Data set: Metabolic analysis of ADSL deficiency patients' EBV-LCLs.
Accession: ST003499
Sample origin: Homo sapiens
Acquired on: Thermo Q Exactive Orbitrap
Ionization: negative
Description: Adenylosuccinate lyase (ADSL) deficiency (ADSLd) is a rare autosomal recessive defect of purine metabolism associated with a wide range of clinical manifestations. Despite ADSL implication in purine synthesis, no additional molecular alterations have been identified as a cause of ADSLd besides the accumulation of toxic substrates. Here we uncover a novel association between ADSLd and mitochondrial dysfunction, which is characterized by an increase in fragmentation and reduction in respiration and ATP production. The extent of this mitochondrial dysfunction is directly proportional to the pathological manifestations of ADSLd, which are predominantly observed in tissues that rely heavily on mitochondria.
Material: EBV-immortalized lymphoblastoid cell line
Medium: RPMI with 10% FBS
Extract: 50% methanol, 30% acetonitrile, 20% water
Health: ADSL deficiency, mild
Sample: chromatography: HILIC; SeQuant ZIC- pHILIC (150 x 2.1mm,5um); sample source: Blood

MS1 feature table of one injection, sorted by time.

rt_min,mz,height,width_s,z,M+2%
20.12,117.929,2.8e5,5,-,-
20.12,99.926,1.5e5,5,-,-
20.12,114.934,1.3e5,5,-,-
20.12,196.936,9.9e4,155,-,-
20.12,192.911,9.6e4,5,-,-
20.12,118.927,8.8e4,10,-,-
20.12,256.891,7.3e4,96,-,-
20.12,272.883,7.2e4,13,-,-
20.12,196.904,6.1e4,17,-,-
20.14,101.024,3.2e5,125,-,-
20.14,99.009,6.4e4,22,-,-
20.16,125.900,1.1e5,8,-,-
20.18,114.938,8.1e4,5,-,-
20.18,115.004,6.5e4,60,-,-
20.20,129.092,4.7e5,10,-,-
20.20,144.916,5.8e4,14,-,-
20.23,306.898,4.5e4,87,-,-
20.25,266.929,5.7e4,144,-,-
20.27,114.938,7.1e4,8,-,-
20.29,194.952,4.7e4,117,-,-
20.33,341.869,6.5e4,136,-,-
20.35,94.964,8.4e4,159,-,-
20.35,346.846,4.5e4,81,-,-
20.38,85.030,2.8e5,15,-,-
20.40,94.984,5.4e4,50,-,-
20.42,172.970,1.2e5,164,-,-
20.44,123.946,1.3e5,5,-,-
20.44,114.938,7.8e4,11,-,-
20.46,129.092,4.9e5,18,-,-
20.46,125.900,1.1e5,9,-,-
20.48,114.952,6.1e4,139,-,-
20.50,120.972,3.2e5,71,-,-
20.52,189.077,4.5e4,57,-,-
20.55,168.961,7.2e4,70,-,-
20.57,125.900,1.3e5,11,-,-
20.57,133.014,6.7e4,90,-,-
20.63,191.056,7.1e4,66,-,-
20.65,200.958,7.6e4,172,-,-
20.65,164.939,6.7e4,73,-,-
20.67,123.946,1.5e5,5,-,-
20.69,85.030,2.8e5,18,-,-
20.69,188.093,9.7e4,37,-,-
20.74,191.020,1.9e5,163,-,-
20.74,125.900,1.1e5,23,-,-
20.74,99.009,6.9e4,29,-,-
20.74,235.905,4.8e4,37,-,-
20.76,111.009,5.3e4,113,-,-
20.78,134.961,2.9e5,177,-,-
20.80,175.061,1.5e5,61,-,-
20.82,147.030,1.4e5,65,-,-
20.82,262.145,5.1e4,89,-,-
20.91,255.901,7.4e4,52,-,-
20.93,125.900,1.2e5,20,-,-
20.93,114.938,8.0e4,10,-,-
20.95,219.208,5.1e4,8,-,-
20.99,99.009,5.9e4,17,-,-
21.01,85.030,3.1e5,41,-,-
21.01,200.986,7.4e4,50,-,-
21.01,114.938,6.0e4,28,-,-
21.03,195.906,1.8e5,22,-,-
21.08,80.917,3.5e5,14,-,-
21.12,142.917,1.9e5,20,-,-
21.14,190.016,6.6e4,13,-,-
21.20,78.919,3.0e5,24,-,-
21.20,235.121,5.2e4,23,-,-
21.31,99.009,6.3e4,23,-,-
21.33,129.092,5.5e5,13,-,-
21.33,132.868,6.3e4,10,-,-
21.35,125.900,1.8e5,23,-,-
21.42,219.144,4.5e4,23,-,-
21.44,80.917,3.7e5,22,-,-
21.44,78.919,3.3e5,13,-,-
21.44,272.884,6.1e4,11,-,-
21.54,107.934,4.1e5,37,-,-
21.59,80.917,3.5e5,9,-,-
21.59,78.919,3.4e5,10,-,-
21.59,125.900,1.9e5,14,-,-
21.59,264.908,6.4e4,96,-,-
21.61,129.092,5.3e5,12,-,-
21.63,131.013,6.8e4,171,-,-
21.63,337.907,6.7e4,33,-,-
21.65,80.917,3.7e5,19,-,-
21.67,115.040,4.0e5,36,-,-
21.78,78.919,3.1e5,20,-,-
21.78,125.900,1.7e5,13,-,-
21.82,434.844,1.0e5,222,-,-
21.84,101.024,2.9e5,55,-,-
21.84,224.916,7.9e4,154,-,-
21.86,125.900,2.1e5,9,-,-
21.86,111.009,5.3e4,22,-,-
21.86,436.845,4.7e4,79,-,-
21.90,370.873,5.6e4,120,-,-
21.95,154.051,4.5e4,23,-,-
21.99,80.917,3.5e5,5,-,-
22.01,344.878,9.9e4,84,-,-
22.01,114.936,8.4e4,62,-,-
22.05,364.874,7.9e4,126,-,-
22.05,83.014,4.7e4,124,-,-
22.09,123.902,5.5e5,105,-,-
22.09,107.934,4.5e5,47,-,-
22.09,217.836,5.8e4,97,-,-
22.09,185.868,4.7e4,23,-,-
22.12,171.969,4.8e4,89,-,-
22.14,129.092,5.9e5,22,-,-
22.14,361.865,5.0e4,36,-,-
22.20,125.900,2.0e5,26,-,-
22.22,94.992,2.6e5,9,-,-
22.22,291.896,1.2e5,154,-,-
22.24,117.929,9.2e4,6,-,-
22.24,272.884,7.1e4,8,-,-
22.24,219.208,5.4e4,28,-,-
22.37,118.918,6.5e4,46,-,-
22.41,80.917,3.0e5,76,-,-
22.44,125.900,1.8e5,10,-,-
22.48,129.092,5.8e5,14,-,-
22.50,78.919,2.7e5,10,-,-
22.50,114.936,9.4e4,15,-,-
22.52,311.892,8.2e4,80,-,-
22.56,94.993,2.5e5,33,-,-
22.58,125.900,1.7e5,17,-,-
22.61,115.040,4.2e5,43,-,-
22.65,85.030,3.2e5,84,-,-
22.65,78.919,2.7e5,9,-,-
22.67,125.900,2.0e5,14,-,-
22.67,114.936,8.0e4,14,-,-
22.67,417.857,5.7e4,36,-,-
22.73,78.919,2.6e5,5,-,-
22.78,129.092,5.8e5,18,-,-
22.78,101.024,2.7e5,31,-,-
22.86,149.024,5.3e4,20,-,-
22.88,80.012,3.6e5,126,-,-
22.90,78.919,2.7e5,24,-,-
22.95,125.900,2.0e5,8,-,-
22.97,94.993,1.8e5,47,-,-
22.97,397.860,7.9e4,130,-,-
23.01,129.092,6.1e5,14,-,-
23.01,107.934,3.9e5,58,-,-
23.07,99.009,7.8e4,185,-,-
23.20,142.051,1.3e5,34,-,-
23.22,114.936,8.3e4,42,-,-
23.24,125.900,1.8e5,10,-,-
23.31,122.994,6.1e4,11,-,-
23.33,80.012,3.9e5,46,-,-
23.33,125.900,1.9e5,10,-,-
23.35,101.024,2.7e5,67,-,-
23.43,103.999,2.4e5,65,-,-
23.46,76.970,1.8e5,232,-,-
23.46,219.190,4.7e4,144,-,-
23.52,219.207,4.4e4,22,-,-
23.54,85.030,3.1e5,10,-,-
23.56,125.900,1.9e5,15,-,-
23.56,219.141,5.4e4,32,-,-
23.62,142.051,1.1e5,14,-,-
23.65,80.917,2.4e5,8,-,-
23.67,78.919,2.3e5,20,-,-
23.75,94.993,1.2e5,5,-,-
23.77,80.917,2.7e5,27,-,-
23.79,125.900,2.0e5,14,-,-
23.81,78.919,2.3e5,11,-,-
23.81,94.993,1.2e5,47,-,-
23.81,114.936,8.0e4,20,-,-
23.86,85.030,3.0e5,24,-,-
23.90,142.051,1.4e5,19,-,-
23.94,129.092,6.1e5,19,-,-
24.01,125.900,1.9e5,13,-,-
24.05,73.030,4.6e5,153,-,-
24.05,219.140,4.7e4,24,-,-
24.07,219.190,4.7e4,44,-,-
24.11,116.900,4.4e4,27,-,-
24.13,80.012,4.1e5,27,-,-
24.13,114.936,8.9e4,15,-,-
24.15,85.030,3.2e5,15,-,-
24.15,125.900,1.9e5,18,-,-
24.22,129.092,5.9e5,8,-,-
24.30,129.056,3.9e5,346,-,-
24.32,103.999,3.1e5,48,-,-
24.39,129.092,6.2e5,9,-,-
24.45,125.900,1.9e5,23,-,-
24.47,129.092,6.0e5,6,-,-
24.56,114.936,6.4e4,8,-,-
24.68,122.994,4.8e4,13,-,-
24.70,85.030,3.3e5,20,-,-
24.75,129.092,6.1e5,17,-,-
24.77,114.936,8.2e4,6,-,-
24.83,94.993,7.9e4,10,-,-
